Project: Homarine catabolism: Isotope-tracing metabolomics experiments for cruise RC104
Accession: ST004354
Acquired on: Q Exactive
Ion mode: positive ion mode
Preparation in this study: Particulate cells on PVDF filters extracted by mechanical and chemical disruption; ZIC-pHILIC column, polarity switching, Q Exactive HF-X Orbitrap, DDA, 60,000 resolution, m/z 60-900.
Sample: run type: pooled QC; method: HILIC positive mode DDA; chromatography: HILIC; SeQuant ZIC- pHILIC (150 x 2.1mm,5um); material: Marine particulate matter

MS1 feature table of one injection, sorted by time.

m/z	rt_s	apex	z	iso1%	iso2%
98.989	855	8.0e3	-	-	-
350.964	856	1.9e4	-	-	-
298.947	856	1.2e4	-	-	-
243.206	856	8.1e3	-	-	-
117.102	856	7.7e3	-	-	-
299.981	857	4.5e4	-	-	-
257.153	857	2.9e4	-	-	-
349.968	857	1.5e4	-	-	-
304.977	857	1.2e4	-	-	-
596.239	857	8.9e3	-	-	-
138.969	857	8.8e3	-	-	-
127.039	857	8.3e3	-	-	-
219.047	857	8.0e3	-	-	-
281.920	859	1.3e4	-	-	-
278.063	859	1.1e4	-	-	-
88.089	859	8.1e3	-	-	-
358.201	860	9.4e3	-	-	-
133.063	860	7.8e3	-	-	-
71.069	861	1.3e4	-	-	-
261.997	863	4.4e4	-	-	-
215.087	863	1.6e4	-	-	-
142.123	863	9.4e3	-	-	-
338.924	863	9.4e3	-	-	-
327.993	863	8.7e3	-	-	-
335.964	864	3.2e4	-	-	-
585.874	864	2.0e4	-	-	-
210.058	864	1.3e4	-	-	-
203.994	864	1.3e4	-	-	-
90.055	864	1.0e4	-	-	-
95.049	865	4.7e4	-	-	-
95.047	865	2.4e4	-	-	-
84.058	865	2.4e4	-	-	-
234.185	865	1.6e4	-	-	-
584.813	865	9.4e3	-	-	-
297.897	865	8.4e3	-	-	-
215.089	866	2.7e4	-	-	-
247.024	866	2.5e4	-	-	-
231.994	866	1.8e4	-	-	-
294.946	866	1.1e4	-	-	-
683.829	866	9.1e3	-	-	-
278.011	868	1.8e4	-	-	-
195.958	868	1.8e4	-	-	-
111.541	868	1.7e4	-	-	-
103.551	868	1.1e4	-	-	-
99.056	868	8.8e3	-	-	-
345.988	869	5.4e4	-	-	-
367.970	869	5.2e4	-	-	-
235.950	869	3.9e4	-	-	-
880.487	869	3.6e4	1	74	-
276.053	869	3.5e4	-	-	-
409.931	869	2.7e4	-	-	-
278.968	869	2.7e4	-	-	-
712.952	869	2.5e4	-	-	-
219.978	869	2.2e4	-	-	-
336.001	869	2.0e4	-	-	-
814.899	869	1.9e4	-	-	-
625.839	869	1.8e4	-	-	-
91.543	869	1.8e4	-	-	-
599.954	869	1.7e4	-	-	-
700.869	869	1.7e4	-	-	-
254.972	869	1.6e4	-	-	-
585.862	869	1.6e4	-	-	-
228.232	869	1.6e4	-	-	-
296.934	869	1.5e4	-	-	-
827.945	869	1.4e4	-	-	-
626.888	869	1.4e4	-	-	-
252.021	869	1.2e4	-	-	-
699.807	869	1.1e4	-	-	-
512.842	869	1.0e4	-	-	-
153.050	869	9.4e3	-	-	-
563.892	869	9.2e3	-	-	-
158.154	869	8.2e3	-	-	-
469.918	871	5.1e4	-	-	-
766.491	871	4.9e4	1	34	-
364.014	871	4.0e4	-	-	-
577.972	871	2.5e4	-	-	-
495.869	871	2.3e4	-	-	-
462.978	871	2.2e4	-	-	-
711.988	871	2.1e4	-	-	-
690.970	871	2.1e4	-	-	-
535.506	871	2.1e4	-	-	-
231.994	871	2.1e4	-	-	-
279.961	871	1.9e4	-	-	-
134.032	871	1.5e4	-	-	-
482.000	871	1.5e4	-	-	-
579.870	871	1.2e4	-	-	-
293.941	871	1.1e4	-	-	-
354.924	871	1.1e4	-	-	-
60.067	871	9.5e3	-	-	-
627.835	871	9.2e3	-	-	-
678.886	871	7.6e3	-	-	-
252.964	872	3.8e4	-	-	-
482.964	872	3.8e4	-	-	-
115.059	872	2.6e4	-	-	-
651.498	872	2.1e4	-	-	-
464.876	872	1.7e4	-	-	-
485.895	872	1.4e4	-	-	-
172.152	872	1.3e4	-	-	-
343.295	872	1.2e4	-	-	-
128.071	872	9.2e3	-	-	-
178.122	872	9.0e3	-	-	-
162.971	872	8.3e3	-	-	-
365.019	873	4.6e4	-	-	-
60.058	873	4.2e4	-	-	-
511.895	873	4.1e4	1	35	-
699.905	873	3.6e4	-	-	-
395.951	873	3.4e4	-	-	-
713.886	873	3.4e4	-	-	-
370.939	873	3.3e4	-	-	-
90.526	873	2.8e4	-	-	-
650.499	873	2.7e4	-	-	-
596.994	873	2.6e4	-	-	-
83.038	873	2.3e4	-	-	-
823.489	873	2.1e4	-	-	-
828.880	873	2.1e4	-	-	-
81.521	873	2.1e4	-	-	-
700.855	873	1.9e4	-	-	-
391.046	873	1.7e4	-	-	-
256.263	873	1.6e4	-	-	-
252.013	873	1.6e4	-	-	-
133.425	873	1.5e4	-	-	-
235.938	873	1.3e4	-	-	-
320.987	873	1.1e4	-	-	-
816.949	873	1.1e4	-	-	-
702.851	873	8.8e3	-	-	-
826.884	874	5.3e4	-	-	-
249.018	874	5.2e4	-	-	-
597.958	874	4.2e4	-	-	-
448.899	874	3.6e4	-	-	-
220.023	874	3.3e4	-	-	-
363.960	874	2.8e4	-	-	-
583.915	874	2.6e4	-	-	-
232.999	874	2.4e4	-	-	-
280.957	874	2.0e4	-	-	-
69.045	874	1.9e4	-	-	-
153.957	874	1.5e4	-	-	-
222.967	874	1.3e4	-	-	-
187.126	874	1.2e4	-	-	-
568.835	874	1.2e4	-	-	-
484.960	874	1.1e4	-	-	-
249.028	874	8.6e3	-	-	-
95.049	875	5.1e4	-	-	-
177.948	875	3.8e4	-	-	-
496.865	875	3.8e4	-	-	-
310.952	875	3.1e4	-	-	-
584.911	875	2.8e4	-	-	-
179.009	875	2.7e4	-	-	-
477.905	875	2.5e4	-	-	-
179.981	875	2.3e4	-	-	-
251.915	875	1.8e4	-	-	-
416.079	875	1.7e4	-	-	-
206.990	875	1.6e4	-	-	-
493.956	875	1.4e4	-	-	-
374.931	875	1.3e4	-	-	-
89.060	875	8.9e3	-	-	-
510.846	876	3.8e4	-	-	-
296.972	876	3.1e4	-	-	-
222.011	876	2.2e4	-	-	-
379.937	876	2.1e4	-	-	-
73.077	876	2.1e4	-	-	-
180.073	876	2.1e4	-	-	-
83.536	876	2.0e4	-	-	-
551.872	876	1.9e4	-	-	-
609.862	876	1.7e4	-	-	-
239.018	876	1.7e4	-	-	-
369.942	876	1.7e4	-	-	-
369.955	876	1.6e4	-	-	-
163.968	876	1.1e4	-	-	-
123.618	876	8.0e3	-	-	-
61.040	878	4.0e4	-	-	-
220.970	878	2.6e4	-	-	-
461.927	878	2.3e4	-	-	-
247.020	878	2.1e4	-	-	-
513.891	878	1.9e4	-	-	-
409.968	878	1.4e4	-	-	-
584.813	878	1.3e4	-	-	-
321.984	878	1.2e4	-	-	-
106.053	878	1.1e4	-	-	-
252.144	878	9.5e3	-	-	-
268.951	878	9.1e3	-	-	-
223.012	878	8.9e3	-	-	-
396.913	879	3.2e4	-	-	-
115.059	879	2.5e4	-	-	-
263.994	879	2.5e4	-	-	-
472.877	879	1.1e4	-	-	-
260.998	879	1.1e4	-	-	-
161.970	880	5.0e4	-	-	-
470.881	880	4.3e4	-	-	-
277.199	880	3.8e4	-	-	-
422.897	880	3.1e4	-	-	-
421.901	880	2.3e4	-	-	-
436.878	880	2.0e4	-	-	-
293.945	880	1.3e4	-	-	-
91.055	880	1.2e4	-	-	-
205.998	880	1.1e4	-	-	-
232.114	880	1.0e4	-	-	-
178.997	880	9.9e3	-	-	-
99.531	882	2.5e4	-	-	-
133.037	882	1.9e4	-	-	-
74.033	882	1.4e4	-	-	-
